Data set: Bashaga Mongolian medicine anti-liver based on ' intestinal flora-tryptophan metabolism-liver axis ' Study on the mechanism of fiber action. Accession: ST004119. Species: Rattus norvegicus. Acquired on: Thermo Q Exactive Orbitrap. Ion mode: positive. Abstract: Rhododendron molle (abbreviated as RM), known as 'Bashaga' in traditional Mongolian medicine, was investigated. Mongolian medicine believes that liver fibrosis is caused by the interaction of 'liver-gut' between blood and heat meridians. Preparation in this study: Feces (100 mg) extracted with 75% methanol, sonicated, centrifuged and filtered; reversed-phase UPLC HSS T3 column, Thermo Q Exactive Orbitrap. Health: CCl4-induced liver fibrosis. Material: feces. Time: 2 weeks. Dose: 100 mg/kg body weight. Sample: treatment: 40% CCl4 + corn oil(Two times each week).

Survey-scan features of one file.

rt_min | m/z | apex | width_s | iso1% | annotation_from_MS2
4.25 | 110.0204 | 1.1e7 | 80 | - |
4.25 | 371.2578 | 9.5e6 | 13 | 24 | C24H35O3+
4.25 | 462.4624 | 8.3e6 | 9 | 30 |
4.25 | 180.1019 | 4.7e6 | 11 | 6 | C10H14NO2+
4.25 | 435.4437 | 4.6e6 | 9 | - |
4.29 | 389.2683 | 7.9e6 | 22 | 28 | C24H37O4+
4.29 | 363.3003 | 3.9e6 | 17 | 19 | C22H39N2O2+
4.29 | 401.3371 | 3.2e6 | 11 | 25 |
4.29 | 353.2471 | 3.1e6 | 15 | 27 |
4.33 | 311.2214 | 8.9e6 | 11 | 20 | C18H31O4+
4.33 | 293.2109 | 8.7e6 | 11 | 17 |
4.33 | 363.2527 | 6.3e6 | 9 | 18 |
4.33 | 369.2248 | 4.8e6 | 11 | 17 |
4.33 | 275.2004 | 3.4e6 | 11 | 23 | C18H27O2+
4.40 | 307.2014 | 3.3e7 | 9 | 18 |
4.40 | 329.1833 | 4.0e6 | 9 | - |
4.43 | 381.3109 | 3.9e7 | 11 | 22 |
4.43 | 385.3422 | 2.0e7 | 9 | 23 | C22H45N2O3+
4.47 | 297.2423 | 3.8e6 | 9 | 21 |
4.47 | 279.2318 | 3.7e6 | 9 | 19 | C18H31O2+
4.51 | 422.1807 | 2.9e6 | 9 | - |
4.62 | 365.3162 | 3.9e6 | 11 | 24 |
4.62 | 243.1015 | 3.5e6 | 6 | - | Equol, C15H14O3 [M+H]+
4.62 | 383.3266 | 3.1e6 | 11 | 25 | C22H43N2O3+
4.62 | 249.1848 | 2.7e6 | 11 | - |
4.65 | 373.2734 | 8.6e7 | 9 | 26 |
4.65 | 355.2628 | 5.9e7 | 9 | 26 | C24H35O2+
4.65 | 359.1850 | 1.2e7 | 9 | 22 |
4.65 | 274.2739 | 1.1e7 | 9 | 15 |
4.65 | 333.2422 | 9.3e6 | 15 | 20 | C21H33O3+
4.65 | 391.2840 | 8.5e6 | 11 | 28 |
4.65 | 377.1957 | 5.4e6 | 9 | 23 | C21H29O6+
4.65 | 337.2523 | 5.4e6 | 9 | 26 | C24H33O+
4.65 | 260.2583 | 4.8e6 | 9 | 15 |
4.65 | 339.1701 | 4.3e6 | 9 | 20 |
4.65 | 285.6642 | 3.0e6 | 9 | 43 |
4.69 | 347.2216 | 2.8e6 | 11 | - |
4.72 | 228.2686 | 9.9e6 | 9 | 15 | C15H34N+
4.76 | 261.1484 | 7.5e6 | 11 | 17 | C16H21O3+
4.79 | 275.1276 | 4.9e6 | 9 | 16 |
4.79 | 316.2845 | 3.5e6 | 9 | 20 |
4.87 | 329.2473 | 1.8e7 | 9 | 24 | C22H33O2+
4.87 | 482.3298 | 9.7e6 | 11 | 30 | C27H48NO4S+
4.87 | 387.3579 | 6.5e6 | 9 | 24 | C22H47N2O3+
4.87 | 279.2318 | 6.3e6 | 15 | 16 | C18H31O2+
4.87 | 297.2423 | 6.3e6 | 15 | 18 |
4.87 | 355.2459 | 4.2e6 | 15 | 17 |
4.87 | 347.2580 | 3.7e6 | 9 | - | C22H35O3+
4.87 | 469.3312 | 3.6e6 | 11 | 31 | C30H45O4+
4.87 | 209.1536 | 3.3e6 | 11 | - | C13H21O2+
4.90 | 442.3010 | 2.9e6 | 11 | - |
4.90 | 455.3518 | 2.7e6 | 11 | 34 |
4.94 | 391.2840 | 3.7e7 | 11 | 25 |
4.94 | 373.2735 | 3.1e7 | 11 | 25 |
4.94 | 355.2629 | 1.8e7 | 13 | 23 | C24H35O2+
4.94 | 302.2689 | 7.5e6 | 9 | 18 |
5.05 | 242.2842 | 2.8e6 | 9 | - | C16H36N+
5.16 | 274.2740 | 4.7e6 | 11 | 16 |
5.19 | 387.2529 | 7.3e6 | 13 | 24 | C24H35O4+
5.23 | 482.3300 | 7.4e6 | 11 | 29 |
5.23 | 480.3144 | 3.7e6 | 11 | 32 |
5.23 | 423.2741 | 2.7e6 | 11 | - | C24H39O6+
5.27 | 423.3216 | 1.8e7 | 11 | 27 |
5.27 | 389.2684 | 1.4e7 | 11 | 24 | C24H37O4+
5.27 | 457.3311 | 5.8e6 | 15 | 31 | C29H45O4+
5.27 | 445.3047 | 3.8e6 | 7 | 29 |
5.34 | 149.0234 | 5.4e6 | 13 | 9 |
5.38 | 471.3468 | 1.2e7 | 11 | 33 |
5.38 | 453.3361 | 8.2e6 | 11 | 30 | C30H45O3+
5.38 | 425.3411 | 6.0e6 | 13 | 31 | C29H45O2+
5.38 | 439.3206 | 3.9e6 | 22 | 29 | C29H43O3+
5.38 | 443.3518 | 3.8e6 | 20 | 32 |
5.38 | 595.3482 | 3.2e6 | 11 | - |
5.38 | 485.3257 | 3.2e6 | 17 | 31 | C30H45O5+
5.38 | 330.2637 | 2.9e6 | 11 | - |
5.41 | 500.3427 | 3.7e6 | 11 | 25 |
5.41 | 272.2582 | 2.7e6 | 11 | - | C16H34NO2+
5.41 | 383.2403 | 2.7e6 | 9 | - |
5.48 | 367.3317 | 7.0e6 | 9 | 24 | C22H43N2O2+
5.48 | 102.0343 | 3.9e6 | 205 | - |
5.52 | 375.2890 | 4.5e7 | 11 | 25 |
5.52 | 318.3001 | 1.4e7 | 9 | 19 |
5.52 | 407.2790 | 4.4e6 | 11 | 28 | C24H39O5+
5.52 | 429.2608 | 2.8e6 | 11 | 26 |
5.56 | 270.3153 | 6.5e7 | 11 | 20 | C18H40N+
5.56 | 617.3301 | 3.4e6 | 9 | - |
5.63 | 288.2895 | 2.1e7 | 15 | 18 |
5.63 | 471.3466 | 1.0e7 | 11 | 32 |
5.66 | 149.1325 | 4.8e6 | 11 | 17 |
5.66 | 344.3159 | 3.2e6 | 8 | 31 |
5.66 | 163.1480 | 2.7e6 | 11 | - |
5.66 | 413.2657 | 2.7e6 | 8 | - |
5.70 | 357.2784 | 1.7e9 | 8 | 27 |
5.70 | 339.2679 | 5.5e7 | 11 | 24 |
5.70 | 221.1534 | 4.7e7 | 8 | 14 | C14H21O2+
5.70 | 373.2003 | 2.3e7 | 8 | 26 | C22H29O5+
5.70 | 161.1324 | 2.2e7 | 11 | 13 | C12H17+
5.70 | 275.2003 | 1.6e7 | 8 | 20 | C18H27O2+
5.70 | 391.2108 | 1.4e7 | 8 | 22 |
5.70 | 175.1481 | 1.0e7 | 8 | 16 | C13H19+
5.70 | 247.1690 | 9.1e6 | 11 | 17 | C16H23O2+
5.70 | 243.2105 | 8.8e6 | 8 | 21 | C18H27+
5.70 | 135.1168 | 8.5e6 | 11 | 17 |
5.70 | 321.2574 | 7.0e6 | 11 | 30 | C24H33+
5.70 | 281.2472 | 7.0e6 | 10 | 16 |
5.70 | 207.1379 | 6.2e6 | 11 | 14 | C13H19O2+
5.70 | 189.1637 | 6.0e6 | 11 | 15 | C14H21+
5.70 | 215.1792 | 5.2e6 | 11 | 17 | C16H23+
5.70 | 203.1793 | 4.9e6 | 11 | - |
5.70 | 147.1168 | 4.7e6 | 11 | 16 |
5.70 | 289.2159 | 4.7e6 | 8 | 19 |
5.70 | 133.1012 | 4.6e6 | 11 | 10 |
5.70 | 229.1949 | 4.4e6 | 8 | 15 |
5.70 | 235.1690 | 4.2e6 | 11 | 15 |
5.70 | 118.0653 | 4.0e6 | 11 | 7 |
5.70 | 261.1847 | 3.9e6 | 11 | 17 |
5.70 | 201.1636 | 3.8e6 | 8 | 16 |
5.70 | 447.2184 | 3.7e6 | 8 | 26 |
5.70 | 616.4045 | 3.6e6 | 8 | 79 |
5.70 | 121.1014 | 3.5e6 | 8 | - |
5.70 | 233.1533 | 3.4e6 | 11 | - |
5.70 | 785.5912 | 3.4e6 | 8 | 51 |
5.70 | 263.2367 | 3.3e6 | 8 | 21 |
5.70 | 203.1430 | 3.3e6 | 11 | - |
5.70 | 119.0858 | 3.3e6 | 11 | - |
5.70 | 181.1221 | 3.3e6 | 11 | - |
5.70 | 195.1379 | 3.1e6 | 11 | - |
5.70 | 299.2577 | 2.7e6 | 6 | - |
5.73 | 431.2763 | 3.0e6 | 6 | - |
5.77 | 286.2737 | 7.1e6 | 17 | - | C17H36NO2+
5.77 | 617.3303 | 4.7e6 | 8 | 34 |
5.80 | 270.3153 | 2.1e8 | 8 | 19 |
5.80 | 335.2576 | 8.4e6 | 8 | 21 |
5.80 | 407.3265 | 4.8e6 | 11 | 25 |
5.80 | 447.3197 | 2.7e6 | 8 | - |
5.80 | 317.2473 | 2.7e6 | 6 | 29 |
5.84 | 597.3640 | 1.7e8 | 8 | 36 |
5.84 | 619.3457 | 4.7e7 | 11 | 34 |
5.84 | 180.1018 | 1.6e7 | 8 | 10 | C10H14NO2+
5.84 | 595.3484 | 7.1e6 | 15 | 50 |
5.84 | 425.3398 | 2.8e6 | 13 | - | C29H45O2+
5.84 | 651.2831 | 2.7e6 | 11 | 47 |
5.87 | 282.2789 | 2.5e7 | 11 | 20 |
5.87 | 300.2894 | 1.8e7 | 11 | 19 |
5.87 | 471.3466 | 9.2e6 | 11 | 33 |
5.87 | 453.3359 | 5.3e6 | 11 | 37 | C30H45O3+
5.91 | 167.0703 | 3.8e6 | 11 | - |
5.95 | 450.4051 | 5.4e6 | 9 | 28 | C27H52N3O2+
5.98 | 501.3207 | 7.5e6 | 9 | 34 |
5.98 | 443.2881 | 2.7e6 | 11 | 26 |
5.98 | 448.3243 | 2.7e6 | 9 | 35 |
6.02 | 391.2838 | 7.0e7 | 9 | 26 |
6.02 | 373.2734 | 2.2e7 | 15 | 24 |
6.02 | 470.2958 | 3.1e6 | 11 | 20 |
6.02 | 403.2953 | 3.1e6 | 9 | 22 |
6.09 | 355.2629 | 1.2e7 | 15 | 24 | C24H35O2+
6.09 | 135.0805 | 4.1e6 | 13 | 9 | C9H11O+
6.09 | 284.2946 | 3.6e6 | 13 | 20 |
6.13 | 302.3052 | 5.7e7 | 13 | 19 |
6.13 | 297.2423 | 9.1e6 | 11 | 19 |
6.13 | 279.2317 | 8.4e6 | 9 | 18 | C18H31O2+
6.13 | 337.2348 | 4.0e6 | 9 | 19 |
6.13 | 315.2528 | 3.4e6 | 11 | 22 | C18H35O4+
6.13 | 389.2684 | 3.0e6 | 11 | - |
6.13 | 469.3311 | 3.0e6 | 17 | 47 | C30H45O4+
6.13 | 487.3415 | 2.8e6 | 17 | 32 |
6.20 | 330.3000 | 4.4e6 | 9 | 24 | C19H40NO3+
6.23 | 425.3410 | 8.5e6 | 13 | 32 | C29H45O2+
6.27 | 111.0206 | 4.8e6 | 164 | - |
6.27 | 441.3362 | 2.6e6 | 13 | 29 | C29H45O3+
6.31 | 357.2785 | 1.8e8 | 13 | 26 |
6.31 | 298.3466 | 2.5e7 | 11 | 19 | C20H44N+
6.31 | 375.2891 | 2.1e7 | 11 | 24 |
6.31 | 339.2680 | 1.2e7 | 13 | 26 | C24H35O+
6.31 | 669.4901 | 8.8e6 | 9 | 41 |
6.31 | 311.1851 | 6.7e6 | 9 | 19 |
6.31 | 457.3309 | 5.0e6 | 9 | 32 | C29H45O4+
6.31 | 443.3519 | 4.2e6 | 13 | 29 |
6.31 | 466.3348 | 4.1e6 | 9 | 30 | C27H48NO3S+
6.31 | 488.3168 | 3.7e6 | 9 | 35 |
6.31 | 439.3204 | 3.3e6 | 11 | 28 | C29H43O3+
6.31 | 647.5083 | 2.8e6 | 19 | 36 |
6.34 | 426.2611 | 2.9e7 | 9 | 22 |
6.34 | 453.3359 | 4.9e6 | 11 | 35 | C30H45O3+
6.34 | 471.3468 | 3.0e6 | 11 | 36 |
6.38 | 300.2895 | 2.5e7 | 11 | 19 |
6.45 | 391.2838 | 5.9e7 | 11 | 26 |
6.45 | 373.2734 | 3.9e7 | 11 | 26 |
6.45 | 355.2628 | 2.6e7 | 11 | 26 |
6.45 | 316.3208 | 2.2e7 | 9 | 20 |
6.45 | 413.2658 | 1.8e7 | 11 | 26 |
6.45 | 803.5418 | 6.7e6 | 6 | 56 |
6.45 | 409.3422 | 6.6e6 | 11 | 22 | C24H45N2O3+
6.45 | 309.2574 | 6.1e6 | 9 | 23 |
6.45 | 487.3416 | 4.1e6 | 9 | 29 |
6.45 | 343.2630 | 3.0e6 | 13 | 26 |
6.45 | 337.2522 | 2.7e6 | 11 | 26 |
6.48 | 376.2590 | 6.0e7 | 9 | 21 |
6.48 | 398.2410 | 7.7e6 | 9 | 22 |
6.48 | 439.3566 | 3.5e6 | 11 | 34 |
